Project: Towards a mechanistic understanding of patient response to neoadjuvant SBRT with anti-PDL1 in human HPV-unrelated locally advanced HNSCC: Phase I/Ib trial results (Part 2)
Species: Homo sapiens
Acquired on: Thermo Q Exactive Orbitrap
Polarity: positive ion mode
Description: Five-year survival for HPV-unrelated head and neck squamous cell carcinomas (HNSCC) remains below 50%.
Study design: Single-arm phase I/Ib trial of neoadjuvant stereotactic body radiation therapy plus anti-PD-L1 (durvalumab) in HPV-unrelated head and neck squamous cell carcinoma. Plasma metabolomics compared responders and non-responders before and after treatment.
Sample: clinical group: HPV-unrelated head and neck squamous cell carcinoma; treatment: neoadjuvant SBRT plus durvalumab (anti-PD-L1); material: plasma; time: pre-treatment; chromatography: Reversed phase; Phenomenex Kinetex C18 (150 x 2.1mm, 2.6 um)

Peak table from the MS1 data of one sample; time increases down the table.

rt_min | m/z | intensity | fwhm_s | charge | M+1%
4.44 | 70.013 | 2.5e4 | 9 | - | -
4.44 | 90.008 | 2.1e4 | 2 | - | -
4.44 | 137.133 | 2.1e4 | 3 | - | -
4.45 | 110.522 | 3.1e5 | 1 | - | -
4.45 | 127.087 | 3.2e4 | 11 | - | -
4.45 | 83.037 | 2.3e4 | 3 | - | -
4.45 | 144.102 | 2.1e4 | 3 | - | -
4.46 | 69.994 | 2.9e4 | 8 | - | -
4.47 | 101.012 | 4.4e4 | 24 | - | -
4.47 | 183.985 | 2.7e4 | 5 | - | -
4.48 | 135.926 | 2.4e4 | 3 | - | -
4.48 | 241.216 | 2.3e4 | 3 | - | -
4.49 | 209.154 | 2.5e4 | 3 | - | -
4.49 | 181.033 | 2.5e4 | 4 | - | -
4.49 | 287.980 | 2.1e4 | 3 | - | -
4.49 | 363.036 | 2.1e4 | 4 | - | -
4.49 | 110.522 | 2.3e5 | 2 | - | -
4.49 | 212.003 | 2.8e4 | 9 | - | -
4.50 | 136.925 | 2.1e4 | 3 | - | -
4.51 | 109.022 | 1.5e5 | 4 | - | -
4.51 | 148.933 | 2.8e4 | 11 | - | -
4.51 | 153.033 | 2.7e4 | 5 | - | -
4.51 | 97.040 | 2.6e4 | 7 | - | -
4.51 | 135.080 | 2.5e4 | 5 | - | -
4.51 | 207.985 | 2.3e4 | 8 | - | -
4.52 | 157.994 | 5.2e4 | 7 | - | -
4.52 | 181.122 | 2.4e4 | 6 | - | -
4.52 | 142.123 | 2.3e4 | 2 | - | -
4.53 | 97.065 | 2.0e4 | 2 | - | -
4.53 | 145.960 | 2.0e4 | 2 | - | -
4.54 | 250.941 | 2.5e4 | 8 | - | -
4.54 | 122.547 | 8.9e4 | 7 | - | -
4.55 | 208.039 | 2.5e4 | 4 | - | -
4.55 | 157.948 | 2.5e4 | 4 | - | -
4.55 | 135.926 | 2.8e4 | 15 | - | -
4.55 | 190.050 | 2.3e4 | 8 | - | -
4.55 | 127.112 | 2.1e4 | 2 | - | -
4.57 | 132.035 | 4.5e4 | 6 | - | -
4.57 | 278.897 | 2.9e4 | 14 | - | -
4.57 | 187.931 | 2.8e4 | 4 | - | -
4.57 | 138.055 | 2.7e4 | 7 | - | -
4.57 | 227.200 | 2.6e4 | 19 | - | -
4.57 | 389.988 | 2.6e4 | 4 | - | -
4.57 | 287.888 | 2.4e4 | 4 | - | -
4.57 | 217.998 | 2.3e4 | 5 | - | -
4.57 | 129.054 | 2.3e4 | 3 | - | -
4.57 | 109.022 | 1.4e5 | 6 | - | -
4.57 | 324.883 | 3.4e4 | 9 | - | -
4.57 | 296.863 | 2.8e4 | 18 | - | -
4.57 | 198.978 | 2.8e4 | 9 | - | -
4.57 | 155.070 | 2.6e4 | 18 | - | -
4.57 | 113.107 | 2.5e4 | 17 | - | -
4.57 | 135.080 | 2.5e4 | 5 | - | -
4.57 | 118.065 | 2.2e4 | 4 | - | -
4.58 | 204.989 | 2.0e4 | 2 | - | -
4.59 | 229.011 | 2.4e4 | 4 | - | -
4.60 | 153.033 | 2.6e4 | 8 | - | -
4.60 | 187.959 | 2.0e4 | 3 | - | -
4.60 | 70.013 | 2.4e4 | 4 | - | -
4.61 | 325.220 | 2.2e4 | 3 | - | -
4.61 | 116.082 | 2.1e4 | 4 | - | -
4.62 | 135.117 | 2.4e4 | 15 | - | -
4.62 | 173.117 | 2.1e4 | 4 | - | -
4.63 | 151.075 | 2.9e4 | 26 | - | -
4.63 | 389.988 | 2.8e4 | 5 | - | -
4.63 | 121.966 | 2.1e4 | 3 | - | -
4.63 | 117.935 | 1.9e4 | 7 | - | -
4.64 | 99.014 | 1.2e5 | 3 | - | -
4.64 | 105.520 | 2.6e4 | 15 | - | -
4.64 | 183.138 | 1.8e4 | 3 | - | -
4.65 | 141.102 | 2.4e4 | 4 | - | -
4.65 | 88.004 | 2.3e4 | 11 | - | -
4.65 | 139.039 | 2.2e4 | 5 | - | -
4.65 | 285.909 | 2.1e4 | 3 | - | -
4.65 | 111.044 | 2.0e4 | 2 | - | -
4.66 | 107.950 | 2.9e4 | 20 | - | -
4.66 | 83.536 | 2.7e4 | 5 | - | -
4.67 | 99.014 | 1.1e5 | 3 | - | -
4.67 | 157.994 | 3.2e4 | 2 | - | -
4.67 | 102.508 | 2.6e4 | 8 | - | -
4.67 | 198.978 | 2.5e4 | 15 | - | -
4.67 | 126.055 | 2.4e4 | 21 | - | -
4.68 | 109.022 | 8.0e4 | 6 | - | -
4.68 | 173.081 | 2.8e4 | 13 | - | -
4.68 | 144.102 | 2.2e4 | 6 | - | -
4.68 | 326.937 | 2.1e4 | 3 | - | -
4.68 | 94.065 | 2.0e4 | 8 | - | -
4.68 | 181.122 | 2.1e4 | 7 | - | -
4.68 | 310.022 | 1.9e4 | 6 | - | -
4.70 | 323.885 | 2.2e4 | 10 | - | -
4.70 | 116.082 | 2.2e4 | 2 | - | -
4.72 | 221.994 | 2.1e4 | 9 | - | -
4.73 | 157.948 | 1.9e4 | 4 | - | -
4.74 | 99.014 | 9.9e4 | 3 | - | -
4.74 | 118.527 | 2.3e4 | 4 | - | -
4.74 | 252.943 | 2.5e4 | 16 | - | -
4.74 | 145.960 | 2.3e4 | 9 | - | -
4.74 | 294.862 | 2.2e4 | 10 | - | -
4.74 | 187.931 | 2.0e4 | 5 | - | -
4.75 | 110.009 | 2.2e4 | 12 | - | -
